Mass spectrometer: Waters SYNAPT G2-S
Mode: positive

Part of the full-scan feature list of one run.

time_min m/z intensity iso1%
20.17 344.281 3.2e2 -
20.17 563.425 3.2e2 -
20.18 550.315 5.4e2 -
20.18 352.062 5.1e2 -
20.18 445.119 3.6e2 -
20.18 341.353 3.6e2 -
20.18 551.382 3.3e2 -
20.18 422.240 3.5e2 -
20.19 382.292 3.9e2 -
20.19 536.881 3.5e2 -
20.19 563.353 3.1e2 -
20.19 467.128 4.2e2 -
20.19 564.331 3.9e2 -
20.19 397.299 3.4e2 -
20.19 562.314 3.3e2 -
20.20 600.469 4.1e2 -
20.20 451.821 3.1e2 -
20.20 337.357 5.4e2 -
20.20 563.430 3.8e2 -
20.20 363.289 3.2e2 -
20.20 435.241 3.0e2 -
20.21 588.379 4.4e2 -
20.21 445.123 3.4e2 -
20.22 466.816 3.7e2 -
20.22 111.094 5.2e2 -
20.22 310.332 3.9e2 -
20.22 595.356 3.8e2 -
20.22 550.324 3.7e2 -
20.23 381.799 3.2e2 -
20.23 559.887 3.0e2 -
20.23 595.366 3.0e2 -
20.23 452.320 5.4e2 -
20.24 395.104 6.0e2 -
20.24 563.347 4.2e2 -
20.24 552.387 4.0e2 -
20.24 332.227 3.7e2 -
20.25 317.199 5.0e2 -
20.25 410.795 4.2e2 -
20.25 556.446 3.9e2 -
20.25 507.315 3.6e2 46
20.25 170.130 3.5e2 -
20.25 466.821 3.4e2 -
20.25 327.338 5.6e2 -
20.25 317.701 3.9e2 -
20.25 427.409 3.7e2 -
20.27 479.262 3.8e2 -
20.27 588.385 5.2e2 -
20.28 353.057 5.9e2 -
20.28 507.323 4.7e2 -
20.28 381.803 4.3e2 -
20.28 395.099 4.2e2 -
20.29 581.153 3.6e2 -
20.29 549.331 4.9e2 -
20.29 451.317 4.4e2 -
20.29 633.388 5.2e2 -
20.30 595.358 3.7e2 -
20.30 603.403 3.0e2 -
20.31 434.253 3.3e2 -
20.31 488.327 3.0e2 -
20.31 550.320 4.1e2 -
20.31 468.125 3.4e2 -
20.31 106.087 3.3e2 -
20.31 485.118 3.2e2 -
20.31 658.220 3.0e2 -
20.31 310.235 5.9e2 -
20.31 551.320 3.1e2 -
20.31 457.348 3.1e2 -
20.32 453.425 4.2e2 -
20.32 397.300 4.1e2 -
20.32 634.393 3.0e2 -
20.32 657.217 4.6e2 -
20.32 372.104 4.6e2 -
20.32 395.100 4.4e2 -
20.33 410.793 4.5e2 -
20.33 370.296 5.8e2 -
20.33 485.112 5.1e2 -
20.33 544.306 3.3e2 -
20.33 281.295 3.3e2 -
20.34 353.053 4.8e2 -
20.34 407.220 4.5e2 -
20.34 357.070 3.4e2 -
20.34 603.405 3.3e2 -
20.34 544.379 4.3e2 -
20.34 546.348 3.3e2 -
20.34 563.428 3.3e2 -
20.35 388.253 4.0e2 -
20.35 559.886 4.0e2 -
20.35 529.381 3.6e2 -
20.35 512.417 3.3e2 -
20.35 427.076 3.0e2 -
20.36 550.314 5.4e2 -
20.36 556.443 4.5e2 -
20.36 600.470 4.2e2 -
20.39 279.095 5.9e2 -
20.39 395.763 5.6e2 -
20.40 452.320 5.9e2 -
20.40 633.390 4.0e2 -
20.40 382.302 3.2e2 -
20.40 347.315 3.0e2 -
20.40 297.046 5.4e2 -
